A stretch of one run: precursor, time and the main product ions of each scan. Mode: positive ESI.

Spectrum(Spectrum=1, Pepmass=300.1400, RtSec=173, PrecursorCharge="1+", masses=[84.924,99.094,104.136,132.046,139.077,145.084,164.971,171.975,194.135,200.218,205.136,212.168,224.101,225.961,240.231,241.242,254.322,256.247,268.208,272.243,282.200,283.149], heights=[8,5,9,6,6,4,8,6,4,5,6,6,6,9,16,84,4,4,6,7,26,100])

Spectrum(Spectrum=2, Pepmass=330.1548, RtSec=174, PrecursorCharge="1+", masses=[145.104,186.058,207.124,258.097,330.156], heights=[8,13,1,1,100])

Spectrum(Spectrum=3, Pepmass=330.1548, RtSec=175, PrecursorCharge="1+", masses=[138.920,144.991,148.142,165.112,175.175,186.042,187.116,198.177,207.193,228.963,244.831,252.012,256.221,258.140,271.340,272.234,288.258,297.192,298.236,299.250,312.277,313.217], heights=[3,9,4,7,4,31,11,6,100,17,4,5,4,12,14,6,5,6,5,3,38,22])

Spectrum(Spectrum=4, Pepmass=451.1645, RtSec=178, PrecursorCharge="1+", masses=[387.179,395.087,433.141], heights=[24,100,22])

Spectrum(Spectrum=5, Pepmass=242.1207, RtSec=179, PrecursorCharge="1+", masses=[106.071,113.126,128.125,139.096,140.913,144.172,151.965,153.080,167.072,168.159,182.023,183.049,185.137,199.183,201.203,206.224,210.157,211.188,213.234,214.170,224.009,225.127], heights=[7,7,8,9,4,8,4,7,4,8,56,16,4,6,10,7,28,6,4,22,100,74])

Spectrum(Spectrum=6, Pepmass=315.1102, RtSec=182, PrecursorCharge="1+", masses=[85.018,135.026,152.965,164.938,187.152,254.127,255.069,256.074,257.077,269.120,273.077,279.087,283.083,287.088,297.068], heights=[18,4,9,3,14,22,100,33,4,6,4,5,24,3,22])

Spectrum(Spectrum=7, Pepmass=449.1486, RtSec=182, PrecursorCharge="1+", masses=[260.992,328.834,337.024,393.086,449.145], heights=[10,7,56,100,12])

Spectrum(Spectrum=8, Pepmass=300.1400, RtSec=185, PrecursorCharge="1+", masses=[121.987,125.106,139.136,164.980,168.072,169.145,190.078,198.011,215.173,216.199,226.006,228.289,240.158,243.087,254.291,258.097,259.146,264.253,272.188,280.161,282.071,283.129], heights=[5,6,3,4,10,4,3,4,3,3,8,4,4,4,10,7,5,3,5,4,61,100])

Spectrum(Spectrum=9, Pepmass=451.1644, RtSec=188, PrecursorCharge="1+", masses=[331.056,376.993,387.100,395.010,433.054], heights=[6,3,70,100,60])

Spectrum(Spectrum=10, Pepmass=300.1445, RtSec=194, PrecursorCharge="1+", masses=[88.037,99.052,105.974,112.029,114.038,150.156,153.197,155.094,167.970,173.116,176.135,180.979,199.129,209.168,212.130,214.815,226.160,241.170,254.147,282.129,283.093,284.014], heights=[6,19,5,4,5,4,4,4,8,4,12,3,11,5,11,5,14,15,5,90,100,7])

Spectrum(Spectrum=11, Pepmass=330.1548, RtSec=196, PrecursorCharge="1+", masses=[124.087,145.104,186.058,207.124,258.097,270.178,330.155], heights=[1,8,12,1,1,2,100])

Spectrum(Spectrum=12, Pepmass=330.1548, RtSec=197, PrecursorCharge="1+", masses=[73.082,85.078,86.042,150.131,165.069,167.175,168.186,186.036,201.037,207.062,256.237,268.281,269.229,270.170,271.134,272.250,295.114,298.160,311.208,312.300,313.217,330.159], heights=[5,7,7,4,5,10,8,20,18,100,7,6,20,83,20,12,4,15,9,28,18,55])

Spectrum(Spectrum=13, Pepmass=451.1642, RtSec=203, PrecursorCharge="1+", masses=[331.169,387.125,395.045,433.084], heights=[5,53,100,50])

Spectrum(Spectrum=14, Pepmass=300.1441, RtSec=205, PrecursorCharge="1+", masses=[86.097,112.098,114.119,121.099,123.144,168.163,169.191,171.844,214.016,230.165,240.056,241.172,242.842,244.012,255.236,264.239,265.253,268.276,270.319,272.218,282.100,283.254], heights=[54,5,6,5,14,15,10,4,8,5,9,5,4,5,4,7,10,7,4,11,43,100])

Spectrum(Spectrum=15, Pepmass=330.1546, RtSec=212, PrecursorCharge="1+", masses=[124.087,145.104,165.113,186.058,207.124,258.098,271.190,330.155], heights=[1,7,1,12,1,1,7,100])

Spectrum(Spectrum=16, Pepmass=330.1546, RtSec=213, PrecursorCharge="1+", masses=[85.017,144.937,168.999,185.990,207.113,268.180,271.110,284.180,295.215,312.322,313.120], heights=[18,5,6,5,36,3,100,4,4,7,5])

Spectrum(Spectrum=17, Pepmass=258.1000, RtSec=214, masses=[81.077,85.035,99.037,104.114,140.099,155.161,160.120,161.146,165.094,168.044,172.089,183.164,184.018,186.191,194.961,197.028,201.122,214.219,214.965,229.184,240.216,241.136], heights=[11,12,10,8,6,8,6,6,16,13,10,11,9,10,6,8,10,11,15,11,53,100])

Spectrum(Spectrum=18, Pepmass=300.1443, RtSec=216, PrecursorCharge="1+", masses=[81.110,83.083,110.988,112.035,123.113,164.159,178.125,188.183,200.069,217.035,230.190,232.153,235.205,240.117,240.900,241.863,254.245,258.191,265.331,282.260,283.132,285.827], heights=[7,4,8,5,4,8,5,22,7,5,5,15,5,7,6,6,11,4,6,67,100,6])

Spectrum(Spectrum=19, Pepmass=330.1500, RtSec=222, masses=[85.049,141.144,144.186,169.081,186.011,207.013,252.087,253.041,254.015,267.195,268.219,269.909,271.159,294.296,311.150,312.187,313.167], heights=[22,3,3,4,14,52,6,4,5,3,7,7,100,4,3,8,9])

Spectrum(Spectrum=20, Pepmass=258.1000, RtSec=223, masses=[99.009,123.103,127.089,153.071,169.218,170.062,183.176,216.220,222.126,223.274,226.254,240.000,241.294,241.922], heights=[4,5,5,4,4,5,5,15,6,5,100,47,47,6])

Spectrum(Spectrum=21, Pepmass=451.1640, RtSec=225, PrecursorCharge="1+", masses=[331.162,387.132,395.045,433.101], heights=[6,53,100,55])

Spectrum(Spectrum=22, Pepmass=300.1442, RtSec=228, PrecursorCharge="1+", masses=[105.967,121.061,142.924,165.004,167.913,182.112,183.992,194.167,200.052,206.007,216.095,218.108,240.232,242.260,244.125,254.027,265.168,268.115,272.043,281.946,283.119,284.050], heights=[5,6,5,13,21,6,19,5,9,10,6,7,24,13,7,8,14,11,7,60,100,6])

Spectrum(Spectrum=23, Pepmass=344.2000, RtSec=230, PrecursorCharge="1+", masses=[95.935,102.091,117.056,128.954,206.881,224.015,262.899,283.245,284.193,285.194,297.122,318.901,330.854], heights=[18,21,17,21,18,25,42,38,45,100,34,21,21])

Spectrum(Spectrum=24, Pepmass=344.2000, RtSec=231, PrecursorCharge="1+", masses=[85.075,111.113,165.040,176.174,182.090,231.171,238.291,244.103,260.021,263.018,283.205,284.326,285.201,286.309,299.208,302.919,308.343,312.238,326.198,327.185,328.015,334.778], heights=[7,6,14,5,5,7,6,11,6,15,26,51,100,15,7,5,21,14,36,95,6,10])

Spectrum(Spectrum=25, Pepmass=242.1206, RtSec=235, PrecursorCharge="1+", masses=[100.021,122.132,127.052,142.001,151.098,154.103,156.111,164.082,168.009,176.129,184.085,196.136,199.906,207.142,209.855,212.155,213.107,214.117,218.948,220.113,224.080,225.024], heights=[3,4,9,8,5,6,7,8,5,5,10,16,7,24,4,8,15,8,5,4,100,48])

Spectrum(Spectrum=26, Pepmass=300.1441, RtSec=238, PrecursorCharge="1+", masses=[223.066,272.223,282.279,283.092], heights=[4,3,18,100])

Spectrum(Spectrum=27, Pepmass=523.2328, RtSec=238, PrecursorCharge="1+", masses=[112.043,165.116,182.046,188.120,248.889,362.840,380.851,387.198,433.155,442.808,460.818,465.173,478.829], heights=[5,6,5,5,4,46,20,7,15,74,100,7,15])

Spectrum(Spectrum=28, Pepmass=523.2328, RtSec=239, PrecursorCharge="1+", masses=[122.971,251.087,317.165,329.158,345.041,360.710,369.130,403.224,424.679,425.290,435.098,438.239,459.538,461.173,463.085,464.114,465.078,469.265,479.169,504.943,505.889,514.234], heights=[5,3,5,4,3,3,4,4,12,4,4,3,4,4,19,4,100,4,13,53,9,4])

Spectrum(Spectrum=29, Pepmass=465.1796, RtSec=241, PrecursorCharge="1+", masses=[331.134,387.187,409.126,433.169], heights=[5,63,49,100])

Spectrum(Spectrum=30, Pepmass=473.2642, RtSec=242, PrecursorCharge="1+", masses=[284.844,353.048,357.259,369.305,371.170,375.132,377.368,395.167,409.278,410.168,413.142,414.021,415.191,417.072,427.337,431.501,436.650,437.402,452.945,454.326,455.253,456.401], heights=[13,25,14,13,76,20,22,13,63,27,29,19,21,36,14,26,15,38,14,14,100,29])

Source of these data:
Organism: Homo sapiens
Instrument: LTQ Velos ETD
Study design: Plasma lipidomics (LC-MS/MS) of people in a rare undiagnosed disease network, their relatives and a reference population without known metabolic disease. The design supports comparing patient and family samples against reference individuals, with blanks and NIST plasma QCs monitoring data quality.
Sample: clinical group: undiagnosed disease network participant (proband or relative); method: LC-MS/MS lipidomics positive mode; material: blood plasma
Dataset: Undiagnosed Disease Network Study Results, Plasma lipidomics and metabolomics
